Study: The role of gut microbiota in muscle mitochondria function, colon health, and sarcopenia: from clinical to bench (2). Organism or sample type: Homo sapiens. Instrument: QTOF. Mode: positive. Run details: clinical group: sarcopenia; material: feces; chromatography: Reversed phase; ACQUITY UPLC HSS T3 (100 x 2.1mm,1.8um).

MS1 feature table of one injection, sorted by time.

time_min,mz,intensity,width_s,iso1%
3.99,126.091,6.9e2,5,-
3.99,363.129,6.2e2,5,-
3.99,204.124,5.1e2,3,-
3.99,329.146,5.1e2,2,-
3.99,238.108,4.5e2,2,-
3.99,267.158,3.2e2,5,-
4.00,164.071,9.7e2,3,-
4.00,542.807,5.4e2,4,-
4.00,136.076,4.3e2,4,-
4.01,202.050,1.0e3,4,-
4.01,332.116,9.2e2,3,-
4.01,307.165,6.5e2,4,-
4.01,540.329,5.7e2,4,-
4.01,205.122,4.3e2,35,-
4.01,278.036,4.1e2,3,-
4.02,824.481,9.7e2,3,-
4.02,196.097,5.7e2,20,-
4.02,210.113,4.6e2,3,-
4.02,270.171,4.1e2,2,-
4.02,421.258,4.0e2,2,-
4.02,196.033,3.9e2,2,-
4.02,141.040,3.0e2,5,-
4.03,158.118,1.0e3,3,-
4.03,273.167,7.1e2,6,-
4.03,321.177,6.8e2,6,-
4.03,310.163,4.6e2,3,-
4.03,355.180,4.0e2,6,-
4.03,381.188,3.1e2,5,-
4.03,385.219,2.9e2,7,-
4.03,226.145,2.9e2,3,-
4.04,272.197,8.9e2,5,-
4.04,288.180,3.9e2,4,-
4.04,350.232,6.8e2,6,-
4.04,313.164,4.1e2,2,-
4.04,411.234,3.7e2,3,-
4.04,292.189,3.2e2,2,-
4.05,248.089,5.0e2,2,-
4.05,597.326,4.6e2,5,-
4.05,150.092,4.5e2,2,-
4.05,151.075,2.8e2,4,-
4.06,562.343,8.0e2,4,71
4.06,276.196,7.9e2,4,-
4.06,226.107,6.5e2,4,-
4.06,564.820,6.3e2,4,64
4.06,297.168,6.1e2,37,-
4.06,134.061,4.0e2,2,-
4.07,784.487,1.8e3,3,37
4.07,222.076,1.6e3,3,-
4.07,403.740,7.9e2,2,-
4.07,789.443,6.9e2,2,-
4.07,401.262,6.6e2,2,-
4.07,281.175,6.0e2,43,-
4.07,118.066,5.4e2,2,-
4.07,309.179,5.3e2,5,-
4.07,377.170,5.1e2,3,-
4.07,265.193,3.4e2,2,-
4.07,100.076,3.4e2,4,-
4.08,176.070,7.6e2,4,-
4.08,291.113,7.5e2,3,-
4.08,509.270,7.5e2,4,-
4.08,349.118,6.7e2,3,-
4.08,206.081,6.7e2,3,-
4.08,244.028,6.6e2,4,-
4.08,333.124,5.3e2,2,-
4.08,272.222,5.0e2,4,-
4.08,267.168,4.8e2,2,-
4.08,91.055,4.1e2,31,-
4.08,451.268,3.7e2,3,-
4.08,310.201,3.2e2,2,-
4.09,181.122,9.7e2,40,-
4.09,275.118,4.4e2,3,-
4.09,338.194,4.1e2,2,-
4.09,307.110,3.8e2,4,-
4.09,319.155,3.0e2,8,-
4.09,868.508,5.1e2,2,-
4.09,274.156,4.3e2,6,-
4.09,253.116,3.8e2,2,-
4.09,278.211,3.4e2,3,-
4.10,193.122,4.0e2,28,-
4.10,360.160,3.4e2,4,-
4.11,343.165,5.2e2,5,-
4.11,369.201,4.1e2,3,-
4.11,589.308,3.2e2,2,-
4.12,584.356,1.1e3,4,56
4.12,586.833,9.5e2,4,70
4.12,109.101,7.3e2,4,-
4.12,227.113,6.7e2,2,-
4.12,246.065,4.1e2,2,-
4.12,328.189,3.5e2,4,-
4.12,358.231,2.9e2,6,-
4.13,321.174,4.6e2,9,-
4.13,94.041,4.4e2,73,-
4.13,381.188,3.5e2,10,-
4.14,828.513,8.6e2,2,-
4.14,293.136,7.2e2,28,-
4.14,423.274,5.7e2,2,-
4.14,239.163,5.0e2,28,-
4.14,285.131,4.1e2,5,-
4.14,359.157,1.6e3,5,-
4.14,337.174,1.4e3,6,-
4.14,425.752,5.4e2,2,-
4.14,611.196,3.9e2,2,-
4.14,155.107,3.0e2,7,-
4.15,253.105,4.9e2,5,-
4.15,258.133,4.8e2,5,-
4.15,195.101,3.4e2,2,-
4.15,141.091,3.2e2,5,-
4.15,314.196,2.7e2,7,-
4.16,608.846,1.3e3,3,-
4.16,491.260,6.4e2,2,-
4.16,339.179,4.6e2,6,-
4.17,606.369,1.3e3,4,53
4.17,336.216,1.1e3,4,-
4.17,609.337,8.2e2,5,-
4.17,353.207,7.5e2,3,-
4.17,375.189,3.1e2,2,-
4.17,313.163,3.0e2,2,-
4.18,284.196,5.3e2,4,-
4.18,518.296,5.3e2,7,-
4.18,324.162,3.6e2,2,-
4.18,282.179,3.3e2,2,-
4.19,309.168,4.2e2,5,-
4.19,405.199,3.6e2,5,-
4.19,262.981,3.2e2,8,-
4.19,253.142,1.1e3,19,-
4.19,81.034,3.4e2,8,-
4.19,299.147,3.3e2,3,-
4.19,369.190,2.8e2,6,-
4.19,219.138,2.7e2,3,-
4.20,392.243,1.1e3,4,-
4.20,445.288,4.7e2,2,-
4.20,872.538,4.5e2,2,-
4.20,309.130,4.2e2,9,-
4.20,633.336,3.9e2,4,-
4.20,263.126,3.6e2,13,-
4.21,628.382,1.6e3,4,59
4.21,630.860,1.4e3,4,62
4.21,198.159,6.8e2,3,-
4.21,277.141,4.2e2,39,-
4.22,195.137,8.4e2,12,-
4.22,123.081,4.8e2,40,-
4.22,213.148,4.5e2,22,-
4.22,325.162,4.3e2,4,-
4.22,199.133,3.9e2,30,-
4.22,355.180,3.7e2,3,-
4.22,205.122,3.5e2,5,-
4.22,97.065,3.1e2,6,-
4.22,319.157,3.0e2,6,-
4.23,255.159,5.6e2,24,-
4.23,193.122,3.3e2,9,-
4.23,197.153,3.1e2,7,-
4.23,385.218,3.1e2,5,-
4.23,442.233,2.6e2,3,-
4.24,194.117,6.8e2,7,-
4.24,309.177,5.8e2,3,-
4.24,339.185,5.0e2,2,-
4.24,311.146,4.7e2,53,-
4.24,184.096,4.5e2,3,-
4.24,175.028,3.4e2,11,-
4.24,267.158,3.4e2,13,-
4.24,279.207,6.6e2,3,-
4.24,279.158,5.7e2,48,-
4.25,652.872,1.3e3,4,65
4.25,335.186,8.0e2,2,-
4.25,317.175,7.5e2,2,-
4.25,299.164,7.0e2,2,-
4.25,235.132,6.0e2,46,-
4.25,211.148,5.7e2,2,-
4.25,525.240,5.5e2,2,-
4.25,331.162,4.4e2,4,-
4.25,270.170,3.9e2,2,-
4.25,95.049,3.5e2,10,-
4.25,421.218,3.0e2,4,-
4.26,650.395,1.7e3,4,59
4.26,667.331,7.5e2,6,44
4.26,197.117,6.9e2,36,-
4.26,183.101,4.7e2,3,-
4.26,210.113,4.0e2,3,-
4.26,565.300,3.8e2,2,-
4.26,655.349,3.4e2,2,-
4.27,237.148,6.2e2,31,-
4.27,104.993,4.5e2,14,-
4.28,297.131,6.2e2,4,-
4.28,341.243,4.3e2,3,-
4.28,334.164,3.8e2,2,-
4.28,141.022,3.3e2,2,-
4.29,339.228,4.2e2,3,-
4.29,672.407,1.5e3,4,62
4.29,263.175,1.1e3,3,-
4.29,394.258,7.3e2,3,-
4.29,472.255,5.2e2,3,-
4.29,236.129,3.1e2,2,-
4.30,383.217,1.5e3,3,-
4.30,674.886,1.4e3,4,57
4.30,285.158,4.4e2,3,-
4.31,100.077,3.7e2,5,-
4.31,314.196,2.5e2,3,-
4.33,350.232,3.8e2,8,-
4.34,349.237,6.4e2,2,-
4.34,277.106,5.7e2,2,-
